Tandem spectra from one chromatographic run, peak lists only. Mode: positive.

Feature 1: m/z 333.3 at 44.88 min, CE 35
117.0 -> 31
138.9 -> 7
140.4 -> 10
141.1 -> 6
174.9 -> 9
193.0 -> 100
198.6 -> 17
201.0 -> 6
226.8 -> 5
231.1 -> 4
257.0 -> 36
270.1 -> 10
271.1 -> 6
287.2 -> 24
288.1 -> 9
289.7 -> 10
292.0 -> 11
304.7 -> 5
315.0 -> 43
315.8 -> 5
333.3 -> 6

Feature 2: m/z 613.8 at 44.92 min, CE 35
208.1 -> 16
224.1 -> 14
287.1 -> 48
306.2 -> 19
307.4 -> 19
308.6 -> 8
351.4 -> 10
356.0 -> 7
366.9 -> 8
371.1 -> 10
396.9 -> 16
444.1 -> 8
452.0 -> 7
464.8 -> 27
538.2 -> 15
571.6 -> 6
578.0 -> 20
594.8 -> 21
595.9 -> 100
599.0 -> 5
613.7 -> 27

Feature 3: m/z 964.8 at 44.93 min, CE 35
625.4 -> 12
865.7 -> 51
874.9 -> 23
922.7 -> 88
926.6 -> 100
944.7 -> 28
946.4 -> 31
947.0 -> 30

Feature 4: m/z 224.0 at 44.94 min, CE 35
182.9 -> 100
200.7 -> 4
207.0 -> 9
207.9 -> 7

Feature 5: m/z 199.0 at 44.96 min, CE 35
66.9 -> 11
68.8 -> 23
69.9 -> 6
70.8 -> 9
71.9 -> 14
78.9 -> 11
80.9 -> 24
82.9 -> 52
85.2 -> 10
86.0 -> 8
92.9 -> 16
94.8 -> 24
96.1 -> 10
97.0 -> 41
100.0 -> 15
106.9 -> 31
107.9 -> 11
110.1 -> 6
110.9 -> 41
113.9 -> 15
115.1 -> 6
121.0 -> 32
125.1 -> 9
128.1 -> 9
128.9 -> 6
135.0 -> 8
139.2 -> 7
141.9 -> 12
143.2 -> 6
153.0 -> 6
156.1 -> 8
157.9 -> 100
163.1 -> 12
171.1 -> 7
180.2 -> 10
181.0 -> 42

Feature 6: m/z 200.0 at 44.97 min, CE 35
158.8 -> 100
181.9 -> 7

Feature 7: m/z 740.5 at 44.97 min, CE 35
255.2 -> 5
415.4 -> 7
659.5 -> 11
679.4 -> 6
687.9 -> 5
721.8 -> 7
723.2 -> 100

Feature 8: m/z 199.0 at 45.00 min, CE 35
66.8 -> 13
69.0 -> 24
70.9 -> 7
72.0 -> 7
78.8 -> 13
81.0 -> 30
82.1 -> 8
82.9 -> 59
83.9 -> 10
85.9 -> 14
93.0 -> 29
93.9 -> 10
94.9 -> 27
95.9 -> 9
96.9 -> 65
98.0 -> 11
99.8 -> 21
100.8 -> 8
106.9 -> 49
107.9 -> 7
108.9 -> 10
111.0 -> 48
114.0 -> 14
120.9 -> 33
122.0 -> 12
124.9 -> 14
128.0 -> 14
129.0 -> 7
135.0 -> 8
142.1 -> 8
156.0 -> 8
157.9 -> 100
163.1 -> 13
171.0 -> 7
180.1 -> 9
181.1 -> 38

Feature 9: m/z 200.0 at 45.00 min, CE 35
158.8 -> 100
181.9 -> 5

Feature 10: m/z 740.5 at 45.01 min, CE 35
371.2 -> 6
385.3 -> 4
397.5 -> 24
547.5 -> 5
623.8 -> 7
679.3 -> 11
704.3 -> 12
720.8 -> 7
722.4 -> 4
723.2 -> 100
727.5 -> 4
731.3 -> 13
740.4 -> 8

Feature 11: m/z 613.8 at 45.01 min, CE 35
305.4 -> 30
307.3 -> 100
309.3 -> 31
327.2 -> 27
331.1 -> 8
349.6 -> 56
353.4 -> 8
371.3 -> 21
376.2 -> 7
386.5 -> 19
415.1 -> 50
455.1 -> 83
472.8 -> 11
486.9 -> 34
526.2 -> 9
551.6 -> 5
560.8 -> 11
567.3 -> 17
569.0 -> 7
572.2 -> 9
573.2 -> 25
575.0 -> 18
594.1 -> 10
595.0 -> 17
596.4 -> 21

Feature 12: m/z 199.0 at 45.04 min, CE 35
66.8 -> 12
68.9 -> 38
71.9 -> 11
73.9 -> 8
76.7 -> 6
78.9 -> 12
80.9 -> 29
82.9 -> 61
84.0 -> 13
85.0 -> 11
85.9 -> 13
92.9 -> 27
94.9 -> 31
96.2 -> 11
96.9 -> 48
99.9 -> 24
106.9 -> 45
108.1 -> 13
109.0 -> 10
110.0 -> 8
110.9 -> 42
113.9 -> 19
115.0 -> 5
121.0 -> 34
122.0 -> 8
123.0 -> 8
125.0 -> 11
128.0 -> 14
135.0 -> 9
139.0 -> 5
142.2 -> 5
156.2 -> 6
157.8 -> 100
163.1 -> 9
180.1 -> 6
181.1 -> 28

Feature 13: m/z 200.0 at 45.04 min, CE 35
83.9 -> 4
158.8 -> 100
181.9 -> 4

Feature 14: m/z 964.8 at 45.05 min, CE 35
320.6 -> 54
683.4 -> 31
699.8 -> 42
718.8 -> 36
864.7 -> 45
905.8 -> 100
946.5 -> 14
965.2 -> 43

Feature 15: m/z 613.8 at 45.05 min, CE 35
215.1 -> 28
234.8 -> 22
237.1 -> 24
266.0 -> 19
269.5 -> 18
305.2 -> 8
306.4 -> 100
307.4 -> 68
308.6 -> 18
309.4 -> 41
321.0 -> 14
331.6 -> 13
349.6 -> 15
351.6 -> 26
356.9 -> 21
359.2 -> 17
411.1 -> 7
415.4 -> 6
450.0 -> 15
455.1 -> 65
473.1 -> 31
478.8 -> 9
488.1 -> 17
511.3 -> 12
557.1 -> 16
567.7 -> 17
568.4 -> 21
569.3 -> 8
577.4 -> 54
592.9 -> 18
595.3 -> 35
596.0 -> 31
597.0 -> 11
613.6 -> 9

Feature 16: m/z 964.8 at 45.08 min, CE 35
510.4 -> 21
905.5 -> 79
927.4 -> 74
940.4 -> 13
946.1 -> 100

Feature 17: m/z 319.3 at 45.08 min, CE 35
101.0 -> 8
117.0 -> 15
139.0 -> 8
146.8 -> 6
161.0 -> 9
179.0 -> 100
198.9 -> 11
209.2 -> 5
211.1 -> 5
231.3 -> 4
256.4 -> 8
257.1 -> 12
262.1 -> 6
269.3 -> 5
271.9 -> 5
277.8 -> 25
282.9 -> 8
291.2 -> 18
296.0 -> 6
298.2 -> 6
301.1 -> 55
302.0 -> 9

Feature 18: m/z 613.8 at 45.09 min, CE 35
258.0 -> 9
265.0 -> 5
306.4 -> 9
307.5 -> 59
308.4 -> 12
338.8 -> 6
349.6 -> 55
367.4 -> 5
397.3 -> 13
406.9 -> 13
427.2 -> 5
455.2 -> 15
473.2 -> 100
487.0 -> 10
526.9 -> 23
567.5 -> 17
568.6 -> 49
569.4 -> 31
578.5 -> 8
594.0 -> 16
595.3 -> 64
596.4 -> 47
602.7 -> 17
613.4 -> 66

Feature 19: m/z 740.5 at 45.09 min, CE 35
309.2 -> 21
370.2 -> 12
397.2 -> 7
409.2 -> 4
415.2 -> 10
485.4 -> 14
529.2 -> 11
627.1 -> 6
660.9 -> 6
669.7 -> 18
686.4 -> 10
688.9 -> 7
693.6 -> 19
721.0 -> 5
723.3 -> 100

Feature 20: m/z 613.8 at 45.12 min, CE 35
264.4 -> 15
268.4 -> 16
281.3 -> 10
290.1 -> 8
293.1 -> 7
302.4 -> 7
305.3 -> 48
306.3 -> 100
307.3 -> 89
308.5 -> 78
324.1 -> 30
331.2 -> 26
349.4 -> 28
353.0 -> 28
371.4 -> 16
415.4 -> 50
423.1 -> 15
455.1 -> 49
467.0 -> 27
473.4 -> 49
523.9 -> 11
549.0 -> 21
565.8 -> 30
567.4 -> 18
568.2 -> 15
576.0 -> 36
578.1 -> 14
596.1 -> 84

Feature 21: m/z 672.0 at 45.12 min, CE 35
221.1 -> 17
265.1 -> 48
286.1 -> 47
305.5 -> 31
350.9 -> 64
406.9 -> 51
455.3 -> 100
472.7 -> 28
473.5 -> 51
509.7 -> 25
513.2 -> 50
529.6 -> 30
531.4 -> 41
545.1 -> 27
548.0 -> 46
553.4 -> 17
626.2 -> 58
633.9 -> 27
635.9 -> 65
651.3 -> 33
652.9 -> 37
655.2 -> 85
663.2 -> 55

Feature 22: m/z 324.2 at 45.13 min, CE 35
268.2 -> 28
269.1 -> 100
307.1 -> 7

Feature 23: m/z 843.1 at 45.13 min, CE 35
260.8 -> 36
680.4 -> 75
783.8 -> 37
796.6 -> 64
814.9 -> 100
824.8 -> 76

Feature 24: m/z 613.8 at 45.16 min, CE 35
177.0 -> 33
223.0 -> 13
264.7 -> 35
281.0 -> 17
307.3 -> 100
309.7 -> 23
311.0 -> 16
349.4 -> 63
353.1 -> 9
397.0 -> 30
415.2 -> 9
427.2 -> 14
455.6 -> 31
467.2 -> 27
473.1 -> 20
499.8 -> 31
504.2 -> 20
510.3 -> 14
530.7 -> 15
563.6 -> 17
568.7 -> 58
569.4 -> 12
576.0 -> 19
577.5 -> 15
578.3 -> 30
585.3 -> 26
595.0 -> 84
596.2 -> 20
600.6 -> 16
604.8 -> 58
614.0 -> 30

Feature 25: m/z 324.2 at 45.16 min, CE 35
268.1 -> 40
269.2 -> 100
307.1 -> 9

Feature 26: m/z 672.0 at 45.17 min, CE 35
269.7 -> 21
279.4 -> 40
286.9 -> 29
309.5 -> 100
312.4 -> 45
336.7 -> 23
451.3 -> 23
525.5 -> 28
567.2 -> 25
613.3 -> 84
615.8 -> 18
625.1 -> 33
626.7 -> 88
635.8 -> 18
653.9 -> 87
655.0 -> 24
671.7 -> 33

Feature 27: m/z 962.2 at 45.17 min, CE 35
577.1 -> 76
632.8 -> 93
695.7 -> 100
785.6 -> 33
915.4 -> 54
918.9 -> 42
943.7 -> 54
962.3 -> 42

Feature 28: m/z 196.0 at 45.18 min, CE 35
89.1 -> 9
133.9 -> 11
136.1 -> 8
138.0 -> 28
139.0 -> 48
151.9 -> 13
154.9 -> 100
175.3 -> 22
178.0 -> 39

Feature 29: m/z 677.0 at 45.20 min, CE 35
220.6 -> 10
306.4 -> 99
337.5 -> 16
347.3 -> 32
369.3 -> 36
384.5 -> 68
398.0 -> 19
401.2 -> 28
423.0 -> 42
583.8 -> 61
599.7 -> 19
616.9 -> 43
631.0 -> 46
631.7 -> 37
639.5 -> 22
641.2 -> 39
648.5 -> 37
658.8 -> 54
659.5 -> 36
664.9 -> 19
667.9 -> 100

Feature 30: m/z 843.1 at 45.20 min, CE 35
627.6 -> 59
729.5 -> 91
746.7 -> 100
792.1 -> 38
825.4 -> 36
826.5 -> 36
828.3 -> 88

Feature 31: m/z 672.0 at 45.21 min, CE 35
197.2 -> 8
275.0 -> 7
339.4 -> 21
350.6 -> 7
363.2 -> 6
370.3 -> 18
396.6 -> 13
397.5 -> 9
411.1 -> 5
415.5 -> 15
466.9 -> 8
478.0 -> 8
513.2 -> 6
523.1 -> 6
532.2 -> 13
558.4 -> 31
568.7 -> 13
596.3 -> 14
625.6 -> 100
633.5 -> 24
652.1 -> 42
654.9 -> 60
656.2 -> 6

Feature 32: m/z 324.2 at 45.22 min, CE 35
268.1 -> 26
269.1 -> 100
307.2 -> 6

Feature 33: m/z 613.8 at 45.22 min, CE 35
176.7 -> 11
223.2 -> 16
305.7 -> 55
306.3 -> 69
307.2 -> 58
309.1 -> 9
323.2 -> 32
332.5 -> 12
349.5 -> 67
357.5 -> 20
367.1 -> 22
393.6 -> 22
399.3 -> 7
408.7 -> 8
413.0 -> 22
415.4 -> 36
429.5 -> 29
455.0 -> 77
473.4 -> 12
485.3 -> 15
499.5 -> 37
509.7 -> 21
515.3 -> 9
550.2 -> 19
551.6 -> 20
567.4 -> 35
570.6 -> 12
577.4 -> 20
578.5 -> 59
586.7 -> 8
591.0 -> 26
595.7 -> 100
596.5 -> 11
598.1 -> 11
613.5 -> 29

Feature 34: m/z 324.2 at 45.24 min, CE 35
268.1 -> 100

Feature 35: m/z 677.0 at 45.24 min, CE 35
332.0 -> 15
353.5 -> 27
396.4 -> 17
467.2 -> 15
475.1 -> 24
479.6 -> 12
509.1 -> 11
516.2 -> 19
522.2 -> 12
564.6 -> 40
602.3 -> 13
605.9 -> 12
630.4 -> 13
633.2 -> 21
640.9 -> 68
647.3 -> 47
648.3 -> 10
658.4 -> 76
667.2 -> 43
676.8 -> 100

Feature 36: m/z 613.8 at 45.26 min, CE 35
195.1 -> 6
219.0 -> 6
265.3 -> 13
292.8 -> 13
306.2 -> 29
307.3 -> 100
335.0 -> 12
341.2 -> 27
349.3 -> 24
410.5 -> 22
452.8 -> 6
455.0 -> 32
484.4 -> 10
525.3 -> 12
526.6 -> 11
537.1 -> 7
538.2 -> 12
557.9 -> 4
567.4 -> 19
570.6 -> 30
571.9 -> 24
580.0 -> 27
586.8 -> 23
591.2 -> 13
595.1 -> 62
596.0 -> 88
598.6 -> 12
613.7 -> 44

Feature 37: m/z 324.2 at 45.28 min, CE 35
268.1 -> 100

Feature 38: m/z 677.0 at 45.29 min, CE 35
217.0 -> 9
359.6 -> 67
484.2 -> 14
506.3 -> 10
569.5 -> 30
590.7 -> 33
600.0 -> 23
612.0 -> 17
620.7 -> 18
630.5 -> 15
632.3 -> 26
639.1 -> 43
650.1 -> 22
658.6 -> 32
659.6 -> 39
669.5 -> 100

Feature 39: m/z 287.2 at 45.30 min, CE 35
119.1 -> 4
123.0 -> 4
124.7 -> 8
149.2 -> 7
160.8 -> 4
163.0 -> 10
165.1 -> 8
173.2 -> 4
175.0 -> 6
177.0 -> 5
184.6 -> 5
189.0 -> 10
199.1 -> 24
224.8 -> 7
226.9 -> 5
231.2 -> 11
241.1 -> 14
245.0 -> 7
246.0 -> 37
259.2 -> 16
263.9 -> 5
264.5 -> 5
269.2 -> 100

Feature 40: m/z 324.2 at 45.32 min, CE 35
268.1 -> 100

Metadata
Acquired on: LTQ-FT (Thermo Fisher Scientific)
Sample: blank or medium control
Title: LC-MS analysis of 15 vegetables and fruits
